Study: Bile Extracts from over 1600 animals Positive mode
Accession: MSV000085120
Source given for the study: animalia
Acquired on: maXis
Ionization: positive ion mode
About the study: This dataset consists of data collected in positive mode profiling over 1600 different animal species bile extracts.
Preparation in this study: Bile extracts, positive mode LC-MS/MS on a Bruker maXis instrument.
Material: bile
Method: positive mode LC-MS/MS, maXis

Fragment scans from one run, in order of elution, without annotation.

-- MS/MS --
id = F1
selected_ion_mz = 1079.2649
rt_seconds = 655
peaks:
(1077.267, 100)
(1079.253, 90)
(804.547, 31)
(810.596, 28)
(1077.161, 27)
(778.533, 23)
(810.511, 20)
(804.479, 19)
(356.071, 18)
(373.099, 17)
(361.032, 15)
(805.558, 15)
(301.065, 15)
(1077.358, 14)
(357.060, 14)
(645.491, 12)
(805.502, 12)
(829.537, 12)

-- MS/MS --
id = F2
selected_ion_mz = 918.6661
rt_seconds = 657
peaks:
(850.681, 100)
(851.681, 55)
(146.982, 22)
(779.531, 16)
(778.540, 13)
(780.545, 13)
(596.460, 11)
(852.662, 11)
(720.465, 11)
(595.455, 10)
(226.949, 9)
(719.474, 8)
(850.495, 6)
(721.467, 6)
(850.447, 6)
(720.425, 5)
(854.564, 5)
(769.471, 5)

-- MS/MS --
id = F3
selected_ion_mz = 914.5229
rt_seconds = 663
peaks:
(778.544, 100)
(146.981, 81)
(850.688, 61)
(719.468, 53)
(595.471, 52)
(779.537, 51)
(720.464, 24)
(719.396, 22)
(573.483, 22)
(780.521, 19)
(596.459, 19)
(721.481, 16)
(226.950, 10)
(828.566, 10)
(645.485, 9)
(780.474, 9)
(851.690, 9)
(778.382, 8)

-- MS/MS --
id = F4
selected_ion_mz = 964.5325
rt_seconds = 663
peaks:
(828.552, 100)
(769.486, 79)
(645.489, 74)
(829.554, 63)
(146.982, 41)
(770.483, 36)
(646.489, 29)
(226.955, 24)
(830.569, 17)
(623.514, 11)
(771.484, 11)
(623.482, 10)
(624.533, 8)
(828.366, 8)
(769.334, 7)
(624.465, 6)
(778.505, 6)
(596.485, 6)

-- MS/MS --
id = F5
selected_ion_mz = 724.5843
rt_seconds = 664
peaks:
(656.595, 100)
(657.607, 40)
(685.453, 13)
(658.621, 12)
(542.478, 10)
(666.479, 9)
(656.426, 8)
(657.511, 7)
(658.563, 7)
(146.984, 6)
(184.071, 5)
(686.432, 5)
(660.581, 4)
(657.461, 4)
(543.432, 4)
(722.650, 4)
(685.379, 4)
(667.504, 4)

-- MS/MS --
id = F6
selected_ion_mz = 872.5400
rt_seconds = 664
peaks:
(146.981, 100)
(804.549, 63)
(621.474, 57)
(869.699, 53)
(745.490, 37)
(868.681, 31)
(619.462, 30)
(802.526, 30)
(803.545, 28)
(620.470, 26)
(870.687, 23)
(805.567, 22)
(622.500, 21)
(743.459, 21)
(744.471, 17)
(746.488, 16)
(806.546, 15)
(745.402, 13)

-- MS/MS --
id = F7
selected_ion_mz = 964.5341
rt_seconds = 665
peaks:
(828.547, 100)
(769.482, 63)
(645.483, 60)
(829.557, 47)
(646.484, 32)
(146.981, 30)
(770.492, 23)
(830.541, 14)
(623.511, 14)
(829.489, 14)
(771.497, 13)
(645.416, 13)
(623.468, 9)
(828.415, 8)
(226.952, 7)
(647.499, 7)
(778.556, 7)
(829.410, 7)

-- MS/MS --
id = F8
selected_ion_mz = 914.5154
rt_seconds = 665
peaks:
(778.536, 100)
(146.981, 78)
(595.473, 52)
(719.461, 46)
(779.537, 33)
(850.670, 29)
(778.473, 24)
(596.472, 23)
(720.469, 19)
(780.543, 15)
(573.500, 10)
(851.666, 10)
(574.497, 7)
(721.481, 7)
(778.372, 7)
(595.406, 6)
(828.550, 6)
(719.335, 5)

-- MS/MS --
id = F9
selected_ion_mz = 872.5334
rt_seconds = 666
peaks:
(146.983, 100)
(804.547, 75)
(621.484, 53)
(745.480, 53)
(802.534, 49)
(869.688, 45)
(619.472, 40)
(743.456, 32)
(805.547, 31)
(868.689, 28)
(802.490, 24)
(620.475, 24)
(803.520, 23)
(870.689, 22)
(622.485, 20)
(600.507, 20)
(620.431, 18)
(746.484, 18)

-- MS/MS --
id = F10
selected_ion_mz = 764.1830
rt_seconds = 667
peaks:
(764.181, 100)
(184.073, 23)
(299.063, 23)
(301.060, 18)
(300.062, 17)
(630.576, 15)
(167.055, 14)
(239.096, 12)
(359.032, 12)
(225.045, 10)
(361.029, 10)
(360.025, 10)
(302.059, 8)
(357.064, 8)
(417.036, 7)
(240.096, 6)
(362.026, 6)
(241.093, 6)

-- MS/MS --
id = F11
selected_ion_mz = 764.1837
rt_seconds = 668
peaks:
(764.182, 100)
(184.074, 17)
(299.064, 16)
(301.062, 16)
(300.064, 15)
(239.095, 14)
(167.056, 12)
(361.028, 12)
(225.044, 9)
(630.582, 9)
(360.030, 9)
(359.029, 8)
(302.061, 8)
(417.035, 7)
(241.094, 7)
(357.068, 7)
(240.096, 6)
(168.051, 5)

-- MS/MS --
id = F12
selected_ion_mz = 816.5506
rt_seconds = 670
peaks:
(421.227, 100)
(184.075, 49)
(816.540, 48)
(146.976, 39)
(633.480, 29)
(752.514, 29)
(757.487, 19)
(769.472, 19)
(645.476, 18)
(802.531, 17)
(634.481, 16)
(757.461, 14)
(814.532, 14)
(422.222, 14)
(771.483, 13)
(804.548, 13)
(805.523, 12)
(805.578, 11)

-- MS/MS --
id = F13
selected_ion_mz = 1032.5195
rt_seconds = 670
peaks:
(828.548, 100)
(829.549, 60)
(769.476, 46)
(421.230, 27)
(645.483, 27)
(770.465, 22)
(146.977, 17)
(422.228, 15)
(830.550, 14)
(646.468, 11)
(719.447, 10)
(778.483, 10)
(623.474, 9)
(830.419, 8)
(226.952, 8)
(810.604, 8)
(779.546, 7)
(778.531, 7)

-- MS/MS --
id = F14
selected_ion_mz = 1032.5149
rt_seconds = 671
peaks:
(828.548, 100)
(829.552, 53)
(645.477, 31)
(769.459, 25)
(421.223, 19)
(770.463, 18)
(146.984, 15)
(830.551, 14)
(778.535, 13)
(646.481, 12)
(830.517, 11)
(422.224, 9)
(771.481, 9)
(831.575, 8)
(646.419, 7)
(770.415, 7)
(771.435, 6)
(829.426, 6)

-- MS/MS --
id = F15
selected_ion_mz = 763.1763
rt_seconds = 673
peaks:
(763.174, 100)
(184.072, 80)
(299.062, 50)
(300.062, 38)
(359.030, 28)
(301.051, 27)
(167.054, 26)
(239.095, 24)
(164.011, 22)
(361.025, 21)
(225.039, 17)
(621.469, 17)
(356.071, 16)
(146.981, 16)
(360.015, 14)
(168.056, 14)
(241.092, 13)
(240.097, 12)

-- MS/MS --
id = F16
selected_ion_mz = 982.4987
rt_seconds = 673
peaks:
(778.524, 100)
(779.540, 65)
(719.443, 37)
(595.465, 31)
(720.467, 28)
(780.524, 19)
(596.468, 17)
(778.451, 17)
(146.982, 15)
(828.547, 13)
(829.570, 11)
(850.676, 10)
(595.391, 9)
(720.415, 8)
(645.461, 8)
(719.360, 8)
(769.471, 7)
(779.425, 7)

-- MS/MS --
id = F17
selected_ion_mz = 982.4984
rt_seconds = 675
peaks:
(778.532, 100)
(719.467, 44)
(779.535, 33)
(146.980, 32)
(780.535, 22)
(595.467, 22)
(720.469, 16)
(828.536, 11)
(720.432, 10)
(846.497, 9)
(421.233, 8)
(573.462, 8)
(778.396, 7)
(804.531, 7)
(326.059, 7)
(596.388, 6)
(646.488, 6)
(596.442, 6)

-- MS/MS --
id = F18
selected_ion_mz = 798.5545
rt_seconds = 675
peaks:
(184.071, 100)
(146.981, 86)
(619.463, 54)
(739.480, 34)
(615.491, 31)
(743.417, 21)
(740.487, 17)
(616.498, 17)
(377.269, 16)
(597.494, 16)
(441.228, 14)
(743.454, 14)
(487.210, 13)
(753.507, 11)
(595.473, 10)
(615.431, 9)
(164.990, 9)
(613.461, 8)

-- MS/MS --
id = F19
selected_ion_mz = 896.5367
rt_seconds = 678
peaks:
(828.550, 100)
(645.482, 82)
(769.476, 73)
(829.554, 49)
(146.981, 46)
(646.484, 39)
(770.480, 37)
(623.506, 19)
(830.552, 17)
(647.489, 11)
(771.485, 8)
(624.512, 7)
(164.992, 5)
(829.397, 4)
(645.325, 4)
(513.236, 4)
(623.430, 3)
(778.546, 3)

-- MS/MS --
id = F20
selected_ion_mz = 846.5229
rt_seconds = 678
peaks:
(778.531, 100)
(146.979, 85)
(595.468, 77)
(719.462, 58)
(779.539, 38)
(720.461, 25)
(596.472, 22)
(573.481, 21)
(780.544, 15)
(574.486, 13)
(778.417, 8)
(779.397, 8)
(721.457, 5)
(597.464, 5)
(719.311, 5)
(778.351, 4)
(719.264, 4)
(778.316, 4)

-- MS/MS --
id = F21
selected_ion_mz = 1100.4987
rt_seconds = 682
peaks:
(828.544, 100)
(829.557, 44)
(769.466, 32)
(770.474, 19)
(646.494, 17)
(645.474, 12)
(830.552, 11)
(146.981, 11)
(830.593, 10)
(778.534, 10)
(719.457, 9)
(771.480, 9)
(226.954, 8)
(752.523, 7)
(830.461, 7)
(810.575, 7)
(647.506, 6)
(779.533, 6)

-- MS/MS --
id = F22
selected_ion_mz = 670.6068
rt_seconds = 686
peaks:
(670.605, 100)
(670.350, 1)

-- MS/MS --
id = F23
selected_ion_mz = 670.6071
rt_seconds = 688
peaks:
(670.606, 100)

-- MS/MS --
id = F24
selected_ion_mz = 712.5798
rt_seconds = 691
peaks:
(644.592, 100)
(645.597, 43)
(646.603, 10)
(645.479, 5)
(647.590, 3)
(421.244, 3)
(644.367, 1)
(645.310, 1)
(264.262, 1)
(647.543, 1)
(571.462, 1)
(644.931, 1)
(316.264, 1)
(645.413, 1)

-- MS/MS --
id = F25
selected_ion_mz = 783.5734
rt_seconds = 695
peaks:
(184.072, 100)
(644.590, 15)
(645.596, 12)
(146.979, 11)
(185.076, 5)
(596.462, 3)
(597.475, 3)
(646.607, 3)
(780.531, 2)
(125.000, 2)
(575.491, 2)
(783.576, 2)
(721.469, 1)
(779.529, 1)
(595.475, 1)
(720.474, 1)
(720.410, 1)
(780.483, 1)

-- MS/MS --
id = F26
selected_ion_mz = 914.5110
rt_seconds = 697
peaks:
(226.953, 100)
(778.529, 93)
(146.984, 59)
(595.470, 52)
(719.461, 52)
(779.544, 46)
(158.965, 38)
(596.472, 30)
(644.591, 25)
(720.474, 24)
(778.450, 21)
(294.932, 16)
(573.469, 11)
(828.557, 10)
(645.492, 8)
(780.546, 8)
(719.348, 7)
(574.509, 6)

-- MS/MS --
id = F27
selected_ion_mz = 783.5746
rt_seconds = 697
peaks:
(184.072, 100)
(644.593, 14)
(146.981, 12)
(645.595, 10)
(185.076, 7)
(596.473, 5)
(646.602, 3)
(597.455, 3)
(721.477, 2)
(780.545, 2)
(124.999, 2)
(574.486, 2)
(720.475, 2)
(645.512, 1)
(779.533, 1)
(109.104, 1)
(647.608, 1)
(186.078, 1)

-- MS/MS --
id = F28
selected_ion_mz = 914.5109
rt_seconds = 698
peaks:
(778.532, 100)
(226.946, 58)
(595.468, 48)
(719.462, 41)
(146.981, 34)
(779.537, 26)
(158.956, 24)
(780.535, 23)
(596.476, 22)
(779.498, 18)
(644.581, 16)
(719.393, 15)
(573.479, 15)
(720.479, 14)
(595.415, 11)
(828.568, 9)
(645.489, 9)
(294.935, 7)

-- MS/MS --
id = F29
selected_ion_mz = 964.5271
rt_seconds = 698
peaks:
(828.555, 100)
(645.480, 58)
(829.543, 50)
(769.461, 46)
(646.491, 29)
(770.478, 22)
(146.980, 21)
(830.557, 19)
(646.459, 16)
(623.504, 16)
(769.373, 15)
(771.469, 14)
(624.503, 10)
(647.487, 10)
(770.411, 9)
(828.414, 9)
(595.461, 8)
(778.498, 8)

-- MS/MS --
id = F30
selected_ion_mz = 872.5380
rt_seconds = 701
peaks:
(804.555, 100)
(146.980, 84)
(621.487, 59)
(745.481, 48)
(805.558, 43)
(158.966, 32)
(599.503, 32)
(226.955, 23)
(622.505, 20)
(802.534, 18)
(670.600, 18)
(264.060, 18)
(622.482, 18)
(743.457, 17)
(619.473, 15)
(746.470, 14)
(184.071, 13)
(164.992, 11)
